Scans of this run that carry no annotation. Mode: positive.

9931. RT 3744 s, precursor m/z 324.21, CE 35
m/z	Abundance
211.99	0.03
268.12	1.00

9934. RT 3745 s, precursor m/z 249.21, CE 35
m/z	Abundance
100.91	0.07
114.81	0.31
116.94	0.10
132.88	0.04
172.97	1.00
174.97	0.09
189.13	0.02
203.08	0.03
207.14	0.02
221.18	0.03
230.97	0.16

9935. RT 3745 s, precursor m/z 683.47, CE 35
m/z	Abundance
325.36	0.09
341.14	0.18
346.35	0.06
353.25	0.60
368.80	0.08
383.35	0.06
399.09	0.08
456.55	0.10
547.23	0.15
551.26	0.09
556.12	0.07
565.14	0.22
568.26	0.11
569.11	0.16
585.61	0.30
598.97	0.09
624.78	0.12
637.73	0.14
639.56	0.07
651.09	0.16
656.30	0.09
665.31	1.00

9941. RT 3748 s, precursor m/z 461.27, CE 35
m/z	Abundance
154.95	0.07
205.09	0.13
208.32	0.14
210.29	0.08
261.23	0.19
271.10	0.11
297.30	0.07
299.29	0.08
317.17	0.11
335.30	0.28
375.16	0.10
387.25	0.07
397.26	0.08
398.39	0.07
401.23	0.09
415.34	0.19
423.23	0.13
425.48	0.16
427.48	0.09
443.22	1.00
445.00	0.14
446.12	0.18

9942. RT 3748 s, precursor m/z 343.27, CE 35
m/z	Abundance
307.34	0.03
325.18	1.00

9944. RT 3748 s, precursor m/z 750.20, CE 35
m/z	Abundance
391.30	0.11
407.39	0.09
423.91	0.27
494.33	0.21
501.45	0.14
527.47	0.11
577.78	0.12
601.68	0.17
611.47	0.16
619.47	0.30
630.96	0.13
634.70	0.09
641.11	0.18
652.54	0.23
665.56	0.15
714.14	0.84
717.32	0.27
729.60	0.10
731.16	0.71
732.10	1.00
732.74	0.12
737.23	0.32

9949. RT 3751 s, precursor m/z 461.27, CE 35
m/z	Abundance
221.09	0.08
228.30	0.09
255.21	0.11
261.42	0.25
273.20	0.08
317.33	0.14
329.36	0.13
335.36	0.20
351.11	0.07
387.10	0.26
407.75	0.11
409.78	0.09
417.41	0.07
419.13	0.09
425.12	0.14
426.33	0.09
438.11	0.09
443.17	1.00
446.78	0.21
451.75	0.32
457.20	0.12
461.10	0.13

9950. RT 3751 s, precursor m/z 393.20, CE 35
m/z	Abundance
154.98	0.04
262.15	0.05
347.04	1.00
375.06	0.61

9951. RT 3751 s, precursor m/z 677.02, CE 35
m/z	Abundance
250.98	0.24
382.32	0.20
384.26	0.17
441.10	0.31
447.17	0.27
491.23	0.24
509.87	0.17
521.49	0.16
523.16	0.34
552.18	0.35
553.17	0.89
600.28	0.18
616.35	0.26
629.90	0.16
640.69	0.17
644.12	0.83
645.41	0.35
650.50	0.17
652.33	0.21
658.12	1.00
658.87	0.18
668.18	0.23

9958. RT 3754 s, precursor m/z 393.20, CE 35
m/z	Abundance
154.88	0.02
262.15	0.07
347.13	1.00
375.04	0.66

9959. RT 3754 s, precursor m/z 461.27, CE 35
m/z	Abundance
149.05	0.06
195.09	0.06
243.05	0.23
247.10	0.07
271.35	0.07
317.33	0.05
335.27	0.35
345.27	0.09
363.41	0.08
367.41	0.12
373.12	0.05
387.03	0.08
401.20	0.08
423.10	0.13
425.15	0.05
426.17	0.09
437.92	0.06
442.48	0.15
443.24	1.00
445.35	0.12
450.24	0.09
451.52	0.10

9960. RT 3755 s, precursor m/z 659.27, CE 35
m/z	Abundance
504.21	0.08
536.26	0.08
609.32	0.05
627.19	1.00

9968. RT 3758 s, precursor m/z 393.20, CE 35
m/z	Abundance
262.13	0.05
347.05	1.00
375.02	0.61

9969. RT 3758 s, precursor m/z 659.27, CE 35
m/z	Abundance
504.15	0.09
536.10	0.11
609.18	0.03
627.18	1.00

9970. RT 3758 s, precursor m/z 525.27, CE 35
m/z	Abundance
164.18	0.08
219.34	0.10
277.14	1.00
281.12	0.09
327.46	0.08
339.01	0.13
367.20	0.12
393.24	0.08
427.39	0.07
432.14	0.10
435.47	0.09
445.15	0.31
463.17	0.24
465.14	0.07
466.23	0.09
467.35	0.10
471.19	0.07
476.20	0.14
484.10	0.12
489.14	0.44
507.04	0.96
507.92	0.08

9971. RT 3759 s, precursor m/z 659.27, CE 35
m/z	Abundance
504.27	0.02
505.21	0.06
536.15	0.03
537.12	0.06
610.17	0.05
627.53	0.14
628.22	1.00

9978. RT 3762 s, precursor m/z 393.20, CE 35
m/z	Abundance
154.84	0.02
262.16	0.04
347.08	1.00
375.00	0.66

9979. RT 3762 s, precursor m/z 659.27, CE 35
m/z	Abundance
504.15	0.07
536.16	0.12
609.40	0.04
627.18	1.00

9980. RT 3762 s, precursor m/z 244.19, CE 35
m/z	Abundance
226.07	1.00

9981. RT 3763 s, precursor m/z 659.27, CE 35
m/z	Abundance
492.18	0.02
504.25	0.03
505.23	0.09
536.24	0.03
537.20	0.12
610.28	0.04
627.32	0.10
628.22	1.00

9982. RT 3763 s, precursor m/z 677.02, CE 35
m/z	Abundance
339.01	0.13
388.18	0.19
459.30	0.16
480.12	0.14
523.30	0.33
541.09	0.25
551.13	0.23
552.30	0.59
553.16	0.46
584.74	0.16
585.39	0.13
595.13	0.32
612.26	0.45
618.58	0.13
622.81	0.24
626.25	0.11
632.49	0.21
644.23	1.00
645.50	0.12
652.20	0.11
658.34	0.66
659.40	0.49

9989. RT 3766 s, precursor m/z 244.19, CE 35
m/z	Abundance
226.11	1.00

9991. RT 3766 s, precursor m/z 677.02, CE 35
m/z	Abundance
244.06	0.17
272.10	0.10
507.46	0.23
521.22	0.35
532.12	0.13
534.55	0.11
538.25	0.33
552.13	0.71
553.16	1.00
576.04	0.18
578.80	0.11
586.67	0.12
625.88	0.14
628.44	0.29
640.33	0.33
643.28	0.34
644.35	0.51
645.23	0.26
649.16	0.12
650.27	0.17
658.30	0.74
659.22	0.94

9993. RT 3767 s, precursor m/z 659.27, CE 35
m/z	Abundance
504.04	0.03
505.14	0.04
537.09	0.07
610.23	0.06
627.47	0.12
628.21	1.00
642.04	0.04

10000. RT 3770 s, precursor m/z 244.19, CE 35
m/z	Abundance
226.08	1.00

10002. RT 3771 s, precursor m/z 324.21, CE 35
m/z	Abundance
212.04	0.02
268.13	1.00

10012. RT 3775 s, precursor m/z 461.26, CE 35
m/z	Abundance
193.85	0.12
288.20	0.10
305.76	0.10
313.14	0.07
335.19	0.48
336.98	0.12
363.12	0.08
367.01	0.06
373.30	0.10
385.03	0.07
397.56	0.26
400.20	0.10
407.09	0.07
415.35	0.25
425.58	0.13
431.03	0.07
439.41	0.11
443.21	1.00
444.50	0.14
445.44	0.09
446.51	0.10
461.36	0.09

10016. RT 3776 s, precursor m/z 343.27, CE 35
m/z	Abundance
307.17	0.04
325.18	1.00

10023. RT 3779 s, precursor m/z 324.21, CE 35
m/z	Abundance
212.06	0.04
268.10	1.00

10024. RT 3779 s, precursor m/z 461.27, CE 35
m/z	Abundance
243.30	0.34
246.95	0.10
261.37	0.24
269.16	0.13
299.17	0.11
305.42	0.12
317.26	0.23
332.95	0.10
335.37	0.50
373.13	0.21
387.23	0.09
405.62	0.19
415.14	0.16
420.05	0.23
424.34	0.19
425.25	0.23
429.00	0.18
434.71	0.13
443.15	1.00
445.31	0.14
447.32	0.15
460.93	0.11

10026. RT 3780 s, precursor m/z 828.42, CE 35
m/z	Abundance
307.35	0.12
317.48	0.18
325.34	0.22
407.20	0.10
468.85	0.10
620.77	0.26
636.06	0.19
682.00	0.18
685.08	0.19
735.96	0.25
766.30	0.29
773.44	0.69
791.42	0.26
810.39	1.00

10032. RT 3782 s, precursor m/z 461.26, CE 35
m/z	Abundance
182.69	0.07
227.98	0.10
261.33	0.06
308.85	0.10
313.40	0.12
317.13	0.08
335.25	0.18
339.15	0.07
365.32	0.06
379.84	0.09
387.30	0.15
388.26	0.07
390.40	0.06
398.55	0.14
401.26	0.06
403.13	0.14
412.12	0.07
415.09	0.06
443.19	1.00
451.62	0.06
452.67	0.06
461.22	0.11

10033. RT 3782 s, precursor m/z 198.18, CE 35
m/z	Abundance
66.84	0.19
68.86	0.50
71.82	0.16
78.90	0.24
80.82	0.50
82.91	1.00
85.88	0.24
92.92	0.47
94.87	0.45
96.92	0.85
99.90	0.23
106.94	0.60
110.96	0.35
113.94	0.33
121.00	0.50
124.98	0.28
128.04	0.35
134.95	0.22
152.01	0.21
163.10	0.31
180.06	0.35
181.11	0.26

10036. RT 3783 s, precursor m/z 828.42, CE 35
m/z	Abundance
325.38	0.23
391.05	0.22
427.22	0.63
469.34	0.94
618.02	0.50
631.31	0.49
648.41	0.36
687.70	0.17
729.99	0.38
748.18	0.19
758.76	0.15
765.16	0.76
781.84	0.31
792.19	0.92
793.16	0.81
796.25	1.00
810.57	0.66
828.24	0.38

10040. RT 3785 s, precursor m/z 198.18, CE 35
m/z	Abundance
66.88	0.18
68.83	0.47
78.87	0.19
80.90	0.43
82.93	1.00
85.88	0.18
92.87	0.45
94.88	0.40
96.92	0.91
99.88	0.33
106.95	0.66
109.01	0.17
110.98	0.42
114.01	0.30
120.89	0.44
124.88	0.25
128.04	0.24
135.05	0.19
151.92	0.21
163.13	0.21
180.03	0.51
181.12	0.25

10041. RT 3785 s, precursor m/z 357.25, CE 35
m/z	Abundance
245.07	0.02
315.93	0.03
321.32	0.08
339.20	1.00
347.96	0.03

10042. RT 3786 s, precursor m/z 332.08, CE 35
m/z	Abundance
119.90	1.00
194.91	0.85
255.07	0.04
311.51	0.03
313.06	0.02
314.02	0.38
315.16	0.02

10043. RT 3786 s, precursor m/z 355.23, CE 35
m/z	Abundance
179.99	0.02
225.04	0.03
266.91	0.03
309.23	0.02
313.13	0.02
313.86	0.37
319.16	0.03
327.20	0.03
331.54	0.05
337.19	1.00

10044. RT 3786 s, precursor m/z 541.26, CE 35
m/z	Abundance
187.08	0.04
199.22	0.04
209.28	0.04
275.11	0.05
292.68	0.10
293.29	1.00
311.22	0.04
324.95	0.05
328.38	0.04
335.41	0.05
363.28	0.03
378.38	0.03
395.57	0.09
427.17	0.04
428.09	0.06
445.29	0.04
484.54	0.06
497.69	0.03
499.95	0.07
505.81	0.05
523.37	0.47
526.47	0.12

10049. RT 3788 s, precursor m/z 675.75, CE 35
m/z	Abundance
302.22	0.18
337.08	0.39
399.28	0.24
413.08	0.23
528.73	0.31
544.38	0.31
561.57	0.15
571.02	0.20
580.20	0.15
583.37	0.18
586.08	0.18
610.18	0.16
613.96	0.22
625.32	0.41
626.67	0.19
629.02	0.15
639.08	0.55
639.73	0.23
643.24	0.57
645.01	0.36
657.26	1.00
658.66	0.29

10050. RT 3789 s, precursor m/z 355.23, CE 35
m/z	Abundance
243.18	0.03
253.15	0.02
297.33	0.04
313.76	0.25
323.25	0.03
331.13	0.03
331.74	0.04
337.19	1.00
338.41	0.03

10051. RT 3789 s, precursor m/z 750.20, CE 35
m/z	Abundance
264.99	0.26
431.15	0.38
440.32	0.20
476.25	0.22
545.77	0.37
566.22	0.29
568.34	0.35
569.31	0.32
595.39	0.22
601.11	0.28
613.60	0.42
627.41	0.29
651.56	0.25
686.74	0.65
713.20	0.70
717.30	0.67
719.47	0.25
721.42	0.32
730.11	0.53
731.20	0.73
732.45	1.00
735.21	0.77

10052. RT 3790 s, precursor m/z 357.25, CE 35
m/z	Abundance
245.09	0.02
315.83	0.02
321.27	0.13
339.26	1.00

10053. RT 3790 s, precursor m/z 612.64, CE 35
m/z	Abundance
281.92	0.36
326.40	0.28
355.47	0.17
424.10	0.24
428.25	0.21
440.39	0.17
441.27	0.34
465.01	0.24
477.21	0.33
483.41	0.36
504.16	0.24
518.43	0.29
520.62	0.27
552.21	0.44
565.75	0.17
567.47	0.22
569.41	0.55
575.57	0.18
580.23	0.83
584.30	0.32
593.96	1.00
595.32	0.86

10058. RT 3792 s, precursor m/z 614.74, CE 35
m/z	Abundance
240.29	0.35
249.26	0.16
251.13	0.28
357.66	0.21
369.36	0.29
412.61	0.30
443.32	0.25
467.50	0.65
482.60	0.25
505.91	0.17
511.06	0.18
515.40	0.20
517.41	0.66
528.22	0.38
529.05	0.33
536.41	0.36
556.37	0.17
570.22	0.21
578.66	1.00
579.42	0.17
596.06	0.89
597.31	0.74

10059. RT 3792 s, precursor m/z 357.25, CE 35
m/z	Abundance
212.91	0.02
245.31	0.02
263.19	0.02
315.67	0.02
321.13	0.10
339.24	1.00

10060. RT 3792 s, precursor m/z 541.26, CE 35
m/z	Abundance
179.13	0.06
187.21	0.10
213.29	0.06
275.31	0.13
284.92	0.14
287.20	0.08
293.27	1.00
309.26	0.14
325.04	0.05
334.78	0.06
363.47	0.06
399.25	0.10
423.37	0.19
443.31	0.24
452.59	0.07
462.75	0.07
468.73	0.09
482.35	0.05
505.31	0.09
523.14	0.99
524.63	0.19
532.53	0.14

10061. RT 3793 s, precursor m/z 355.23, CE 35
m/z	Abundance
261.26	0.03
266.99	0.04
281.44	0.02
309.28	0.02
313.20	0.05
313.91	0.24
319.26	0.04
331.69	0.02
337.17	1.00

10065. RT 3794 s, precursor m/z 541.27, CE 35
m/z	Abundance
164.98	0.11
235.28	0.39
257.15	0.13
275.36	0.17
282.18	0.20
293.33	1.00
313.23	0.14
367.14	0.12
369.57	0.18
387.45	0.13
438.85	0.16
449.18	0.20
451.49	0.28
479.20	0.15
481.27	0.25
514.73	0.13
519.91	0.36
521.05	0.13
522.83	0.26
523.48	0.87
531.99	0.13
537.15	0.22

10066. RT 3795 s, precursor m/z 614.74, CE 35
m/z	Abundance
207.87	0.07
327.31	0.15
352.08	0.12
357.21	0.08
392.24	0.08
394.15	0.08
427.59	0.07
433.95	0.14
471.29	0.09
482.93	0.10
487.57	0.10
488.92	0.10
510.48	0.12
513.31	0.30
539.44	0.17
578.10	0.12
578.86	0.08
588.45	0.06
595.90	0.70
596.53	0.44
597.21	1.00
605.31	0.16

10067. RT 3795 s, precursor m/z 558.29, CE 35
m/z	Abundance
172.79	0.20
195.36	0.12
198.34	0.12
222.95	0.10
271.29	0.11
274.85	0.25
296.18	0.19
306.23	0.09
311.04	0.09
316.67	0.17
415.89	0.14
436.59	0.11
444.43	0.21
463.45	0.16
498.54	0.36
502.39	0.11
512.07	0.17
516.31	0.13
523.27	0.22
530.78	0.20
539.41	0.50
540.48	1.00

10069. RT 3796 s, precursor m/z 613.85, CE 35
m/z	Abundance
214.24	0.14
299.06	0.13
318.08	0.16
355.02	0.21
375.07	0.21
386.24	0.11
391.31	0.18
397.45	0.10
437.21	0.25
441.24	0.56
446.63	0.09
488.32	0.17
515.26	0.36
532.99	0.31
541.00	0.20
567.29	0.33
569.92	0.12
577.60	0.34
595.00	1.00
595.86	0.13
604.54	0.37
605.67	0.17

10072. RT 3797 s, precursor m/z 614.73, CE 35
m/z	Abundance
225.96	0.19
283.15	0.19
325.05	0.23
354.98	0.17
413.35	0.21
414.04	0.22
429.19	0.16
447.40	0.17
449.53	0.16
453.39	0.22
494.12	0.18
501.41	0.30
515.96	0.34
519.27	0.23
528.71	0.19
543.18	0.18
551.11	0.21
569.28	0.17
578.84	0.30
588.50	0.17
596.18	1.00
597.23	0.49

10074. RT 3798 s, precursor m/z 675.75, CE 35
m/z	Abundance
353.06	0.12
363.99	0.17
369.22	0.12
444.07	0.12
494.78	0.26
498.55	0.18
510.16	0.26
552.04	0.22
558.18	0.21
571.83	0.15
577.55	0.18
587.04	0.13
602.06	0.34
604.24	0.14
612.03	0.13
631.67	0.12
643.04	0.56
648.70	0.58
653.74	0.36
655.16	0.13
657.14	1.00
658.06	0.68

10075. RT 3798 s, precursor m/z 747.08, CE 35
m/z	Abundance
299.05	0.08
487.44	0.10
545.49	0.14
590.21	0.18
610.53	0.11
627.27	0.12
648.69	0.15
649.99	0.13
650.95	0.14
660.15	0.17
666.45	0.26
669.23	0.07
670.36	0.31
671.22	0.09
682.18	0.24
695.90	0.16
696.86	0.27
702.06	0.24
711.07	0.31
714.24	1.00
715.21	0.69
728.91	0.98

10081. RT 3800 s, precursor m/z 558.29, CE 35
m/z	Abundance
239.17	0.19
240.24	0.15
257.04	0.74
281.22	0.42
349.08	0.10
374.96	0.14
451.22	0.11
466.18	0.26
497.67	0.10
498.91	0.32
505.05	0.38
510.23	0.33
512.21	0.15
514.29	0.12
516.83	0.11
522.14	0.28
523.04	0.22
525.30	0.13
539.34	0.24
540.36	1.00
541.29	0.45
549.37	0.43

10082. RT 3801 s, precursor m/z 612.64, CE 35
m/z	Abundance
216.24	0.10
279.87	0.10
310.27	0.14
355.26	0.08
361.18	0.08
366.14	0.15
385.18	0.35
413.54	0.09
424.17	0.09
440.02	0.11
468.19	0.09
480.32	0.24
482.38	0.21
531.76	0.38
533.36	0.27
565.95	0.10
568.54	0.20
575.79	0.49
577.12	0.09
594.30	1.00
595.31	0.65
600.51	0.12

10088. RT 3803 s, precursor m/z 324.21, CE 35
m/z	Abundance
212.00	0.03
268.10	1.00

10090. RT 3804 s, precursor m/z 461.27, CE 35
m/z	Abundance
189.22	0.15
194.95	0.07
203.20	0.09
243.27	0.06
261.23	0.08
291.15	0.07
313.26	0.07
314.46	0.12
335.48	0.07
345.17	0.07
355.41	0.06
357.00	0.07
359.03	0.06
389.15	0.12
398.56	0.05
401.27	0.18
413.54	0.06
423.53	0.07
424.97	0.08
443.20	1.00
444.28	0.07
451.81	0.44

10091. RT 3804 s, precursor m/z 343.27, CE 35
m/z	Abundance
307.17	0.03
325.20	1.00

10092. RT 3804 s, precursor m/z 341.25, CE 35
m/z	Abundance
120.87	0.03
135.03	0.05
160.94	0.02
175.15	0.02
231.16	0.02
247.24	0.05
283.14	0.02
305.34	0.03
323.31	1.00

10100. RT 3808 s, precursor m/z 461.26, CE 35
m/z	Abundance
137.11	0.08
163.17	0.10
182.96	0.20
239.30	0.07
261.18	0.11
266.11	0.06
269.20	0.08
317.24	0.16
318.97	0.10
335.25	0.40
338.31	0.07
361.40	0.07
384.98	0.11
387.21	0.09
389.21	0.13
398.35	0.14
415.09	0.21
420.06	0.15
422.52	0.63
443.25	1.00
444.21	0.08
451.97	0.36

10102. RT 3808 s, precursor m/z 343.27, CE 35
m/z	Abundance
307.22	0.05
325.21	1.00

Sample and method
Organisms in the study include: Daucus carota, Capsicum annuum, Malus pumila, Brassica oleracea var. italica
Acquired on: LTQ-FT (Thermo Fisher Scientific)
Sample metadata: tissue: shoot; organism: Brassica rapa var. pekinensis; isolate: KDRI2022_SE62_KP005
Data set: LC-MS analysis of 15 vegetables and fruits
